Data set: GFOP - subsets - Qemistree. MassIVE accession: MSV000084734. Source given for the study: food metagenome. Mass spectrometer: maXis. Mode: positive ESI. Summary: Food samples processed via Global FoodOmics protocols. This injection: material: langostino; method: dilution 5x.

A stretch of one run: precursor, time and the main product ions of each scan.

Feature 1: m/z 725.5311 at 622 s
mass,Rel. Int.
184.0730,999
581.4917,175
582.4977,106
185.0769,53
583.4978,28
97.1018,26
109.1015,23
279.2677,22
328.2635,21
201.1633,21

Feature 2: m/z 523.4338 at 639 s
mass,Rel. Int.
523.4324,999
129.0509,25
184.0715,12
385.2707,12
270.3178,10
208.2080,10

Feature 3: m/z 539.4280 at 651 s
mass,Rel. Int.
539.4285,999
236.2368,238
237.2405,49
254.2475,36
208.2045,35
536.6160,30
224.2360,23
282.2804,20
537.6151,16
255.2485,10
481.4260,10
518.4894,9
180.1726,8
184.0698,7
262.2627,7
238.2480,6
225.2367,6
196.2045,6

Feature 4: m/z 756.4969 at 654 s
mass,Rel. Int.
184.0730,999
713.4523,136
756.4937,132
185.0760,83
164.0085,77
714.4561,65
615.4753,63
754.5404,59
120.9635,37
616.4778,30
186.0768,24
487.2263,23
715.4551,23
701.4454,21

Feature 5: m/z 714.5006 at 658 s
mass,Rel. Int.
184.0738,999
573.4880,679
574.4886,288
712.5183,70
711.4288,69
528.4819,60
652.4666,54
304.2658,51
239.2369,50
185.0758,46
123.1154,39
233.1527,39
570.4839,35
95.0846,35
575.5085,35

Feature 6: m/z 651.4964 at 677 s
mass,Rel. Int.
651.4960,999
648.4526,15
648.4925,14
648.1097,13
649.4644,12
648.7703,12

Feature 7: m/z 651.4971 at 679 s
mass,Rel. Int.
651.4969,999
648.4336,62
648.1072,56
648.7712,30
649.1069,20

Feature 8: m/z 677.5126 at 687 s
mass,Rel. Int.
677.5134,999
184.0737,255
185.0782,12

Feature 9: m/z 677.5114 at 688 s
mass,Rel. Int.
677.5132,999
184.0730,468

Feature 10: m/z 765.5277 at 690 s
mass,Rel. Int.
623.5025,999
184.0727,753
624.5052,465
727.4675,318
164.0071,203
629.4904,142
625.5071,127
120.9648,90
762.5276,87
703.4557,73
763.5356,64
313.2739,62
607.5087,62
354.2812,57
185.0773,55
461.2064,53
167.9801,43
239.2357,43

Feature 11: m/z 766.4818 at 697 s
mass,Rel. Int.
623.5034,999
727.4672,841
766.4755,732
184.0732,504
624.5067,414
164.0084,395
629.4892,293
728.4731,229
120.9660,213
461.2080,146
607.5155,119
630.4969,118
625.5137,93
145.9993,86
167.9775,74
305.2847,67
764.5501,65
185.0746,58

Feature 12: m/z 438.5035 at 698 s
mass,Rel. Int.
438.5036,999
436.4835,60

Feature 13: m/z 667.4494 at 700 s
mass,Rel. Int.
667.4481,999
651.4400,61
409.2718,49
475.2955,46
651.7630,46
665.5424,45

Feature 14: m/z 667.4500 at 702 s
mass,Rel. Int.
667.4471,999
600.5350,178
601.5261,72
651.4422,46
665.5282,44
87.0440,41

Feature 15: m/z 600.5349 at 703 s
mass,Rel. Int.
600.5344,999
208.2066,53
236.2374,29

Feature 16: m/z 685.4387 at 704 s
mass,Rel. Int.
685.4373,999
184.0717,13
683.4320,7
497.2661,6

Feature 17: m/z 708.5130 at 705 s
mass,Rel. Int.
663.4549,999
607.3909,910
551.3284,890
495.2660,556
608.3958,404
664.4565,383
552.3323,272
496.2708,184
708.5139,105
665.4617,101
609.3991,98
439.2027,69
553.3356,59
440.2161,37
574.5176,30
184.0719,22
608.3121,21

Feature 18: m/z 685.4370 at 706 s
mass,Rel. Int.
685.4377,999

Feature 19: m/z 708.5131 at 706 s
mass,Rel. Int.
607.3925,999
663.4550,953
551.3293,879
495.2676,631
608.3967,439
664.4592,422
552.3342,311
496.2686,201
708.5129,122
665.4637,108
439.2048,102
609.4004,93
553.3365,51
497.2732,34
440.2065,20

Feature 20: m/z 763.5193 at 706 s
mass,Rel. Int.
101.0715,999
701.4529,221
623.5025,169
184.0737,163
760.5276,153
702.4564,119
577.4608,104
761.5292,90
146.9820,85
624.5066,79
102.0744,67
555.4775,38
703.4615,29
578.4653,28
86.0984,20

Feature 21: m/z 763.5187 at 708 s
mass,Rel. Int.
101.0712,999
701.4533,199
184.0733,173
623.5066,148
760.5244,128
702.4545,95
761.5305,75
577.4579,62
146.9821,61
624.5060,57
102.0752,43
555.4813,34
578.4664,33
703.4654,27
556.4781,21

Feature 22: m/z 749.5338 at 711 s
mass,Rel. Int.
359.2577,999
184.0727,586
360.2611,250
390.2769,223
607.5071,139
292.2993,104
201.1636,72
131.0838,70
391.2806,70
703.4579,68
746.5011,66
608.5059,59
121.1027,57
464.3121,54
129.0538,53
328.2659,52
95.0866,51
305.2846,51

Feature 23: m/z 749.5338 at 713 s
mass,Rel. Int.
359.2580,999
184.0727,496
360.2620,225
607.5088,167
390.2775,166
703.4626,83
391.2764,82
292.3017,80
608.5165,76
305.2874,68
131.0853,60
746.5107,57
121.1003,56
135.1180,50
201.1620,48
328.2597,47
107.0861,43
611.5013,41

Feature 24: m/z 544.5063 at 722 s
mass,Rel. Int.
544.5064,999
210.2221,44

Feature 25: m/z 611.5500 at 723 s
mass,Rel. Int.
611.5491,999
544.5069,19

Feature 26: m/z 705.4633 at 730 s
mass,Rel. Int.
705.4644,999
703.5453,106
481.3060,78
663.4560,62

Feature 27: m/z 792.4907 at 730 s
mass,Rel. Int.
184.0728,999
792.4926,431
649.5198,334
650.5232,156
185.0740,88
789.6238,66
788.6078,36
167.9805,35
651.5224,35
790.6127,29
124.9992,22
265.2552,22
339.2909,22
185.9931,22
789.5417,22
354.2798,22
86.0963,21

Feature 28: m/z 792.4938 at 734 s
mass,Rel. Int.
184.0728,999
792.4904,455
649.5157,373
650.5259,130
185.0764,74
651.5367,51
789.6079,49
790.6151,38
347.1978,35
167.9789,29
790.5222,27
339.2898,25
95.0894,24
131.0850,23
788.6111,22
186.0793,21
124.9992,20

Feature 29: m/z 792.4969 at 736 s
mass,Rel. Int.
184.0731,999
792.4895,496
649.5184,259
650.5215,125
185.0767,74
789.6128,57
167.9788,53
651.5261,47
185.9897,47
86.0965,37
790.5994,30
124.9970,30
385.2743,29
265.2473,27
354.2856,26
789.5540,24
339.2922,21
186.0813,20

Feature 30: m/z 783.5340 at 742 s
mass,Rel. Int.
184.0725,999
783.5289,638
645.4851,266
164.0089,154
743.4620,134
780.5179,126
646.4839,108
781.4993,99
780.4809,89
146.9827,82
597.4774,77
624.5140,68
623.4981,62
725.5002,60
725.4507,59
120.9659,59
727.4792,47
167.9790,43
